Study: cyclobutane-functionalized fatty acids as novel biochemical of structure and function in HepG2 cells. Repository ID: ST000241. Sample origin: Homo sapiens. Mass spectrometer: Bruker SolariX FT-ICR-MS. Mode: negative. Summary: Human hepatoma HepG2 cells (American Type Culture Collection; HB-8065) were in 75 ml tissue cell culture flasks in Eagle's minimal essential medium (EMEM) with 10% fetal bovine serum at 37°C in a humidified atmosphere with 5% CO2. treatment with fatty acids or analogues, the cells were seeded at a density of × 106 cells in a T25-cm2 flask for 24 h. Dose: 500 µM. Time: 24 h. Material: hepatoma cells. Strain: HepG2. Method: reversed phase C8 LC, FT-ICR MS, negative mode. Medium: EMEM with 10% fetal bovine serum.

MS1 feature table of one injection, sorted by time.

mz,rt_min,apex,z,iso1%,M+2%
747.532,27.83,1.0e5,-,-,-
779.534,27.84,9.4e4,-,-,-
813.527,27.87,1.2e5,-,-,-
827.543,27.89,1.2e5,-,-,-
884.604,27.95,1.2e5,-,-,-
816.546,27.96,1.4e5,-,-,-
807.576,27.96,1.2e5,-,-,-
714.492,27.96,8.9e4,-,-,-
818.571,28.01,1.0e5,-,-,-
372.286,28.01,7.5e4,-,-,-
807.531,28.02,8.2e4,-,-,-
840.543,28.04,1.2e5,-,-,-
718.585,28.04,8.5e4,-,-,-
752.542,28.05,1.4e5,-,-,-
805.560,28.05,1.3e5,-,-,-
1452.027,28.05,1.3e5,-,-,-
764.506,28.08,1.0e5,-,-,-
853.557,28.08,9.1e4,-,-,-
359.779,28.09,8.1e4,-,-,-
866.470,28.11,1.0e5,-,-,-
259.193,28.11,6.2e4,-,-,-
359.265,28.13,8.2e4,-,-,-
248.529,28.14,1.4e5,-,-,-
718.574,28.16,1.0e5,-,-,-
143.715,28.16,8.8e4,-,-,-
801.528,28.17,9.9e4,-,-,-
738.492,28.17,8.7e4,-,-,-
858.591,28.18,1.3e5,-,-,-
807.575,28.18,1.0e5,-,-,-
787.512,28.20,1.2e5,-,-,-
971.763,28.23,1.3e5,-,-,-
756.537,28.23,1.1e5,-,-,-
767.525,28.23,9.1e4,-,-,-
997.777,28.32,1.3e5,-,-,-
779.560,28.32,1.2e5,-,-,-
829.514,28.32,1.1e5,-,-,-
796.553,28.38,7.5e4,-,-,-
443.879,28.50,9.7e4,-,-,-
1001.751,28.54,1.1e5,-,-,-
975.733,28.62,1.1e5,-,-,-
900.713,28.63,1.3e5,-,-,-
827.084,28.65,1.2e5,-,-,-
829.560,28.69,8.1e4,-,-,-
671.069,28.72,8.7e4,-,-,-
749.566,28.74,9.7e4,-,-,-
766.521,28.74,9.1e4,-,-,-
775.515,28.74,9.0e4,-,-,-
797.561,28.78,1.1e5,-,-,-
815.543,28.80,1.1e5,-,-,-
838.538,28.81,1.2e5,-,-,-
935.684,28.81,1.2e5,-,-,-
864.529,28.83,8.2e4,-,-,-
882.599,28.84,1.4e5,-,-,-
915.740,28.86,9.2e4,-,-,-
921.525,28.92,9.9e4,-,-,-
962.701,29.01,1.4e5,-,-,-
986.699,29.05,1.2e5,-,-,-
963.691,29.07,1.3e5,-,-,-
794.511,29.07,9.7e4,-,-,-
854.569,29.10,1.2e5,-,-,-
795.524,29.17,1.1e5,-,-,-
397.294,29.17,8.5e4,-,-,-
317.942,29.25,7.4e4,-,-,-
904.745,29.28,1.3e5,-,-,-
718.523,29.36,1.0e5,-,-,-
1006.783,29.41,1.2e5,-,-,-
857.588,29.41,1.2e5,-,-,-
827.083,29.44,1.3e5,-,-,-
982.816,29.47,1.2e5,-,-,-
982.756,29.51,1.4e5,-,-,-
671.068,29.51,1.2e5,-,-,-
318.614,29.57,1.0e5,3,67,-
972.757,29.59,9.3e4,-,-,-
347.281,29.59,7.3e4,-,-,-
984.800,29.62,1.2e5,-,-,-
931.770,29.63,9.6e4,-,-,-
857.588,29.65,8.2e4,-,-,-
981.098,29.81,1.1e5,-,-,-
503.929,29.81,1.0e5,2,80,-
997.768,29.81,8.3e4,-,-,-
794.532,29.99,1.1e5,-,-,-
1005.613,29.99,8.0e4,-,-,-
883.603,30.01,9.9e4,-,-,-
718.523,30.10,1.2e5,-,-,-
832.575,30.11,1.1e5,-,-,-
742.523,30.11,1.0e5,-,-,-
827.083,30.13,1.3e5,-,-,-
979.768,30.14,1.3e5,-,-,-
768.537,30.25,1.1e5,-,-,-
256.867,30.28,9.6e4,-,-,-
854.569,30.31,1.3e5,-,-,-
776.508,30.31,8.8e4,-,-,-
751.516,30.31,8.3e4,-,-,-
770.570,30.32,1.4e5,-,-,-
882.599,30.32,1.2e5,-,-,-
742.523,30.35,1.1e5,-,-,-
718.523,30.38,1.1e5,-,-,-
982.785,30.41,1.4e5,-,-,-
770.570,30.41,1.3e5,-,-,-
766.522,30.41,1.2e5,-,-,-
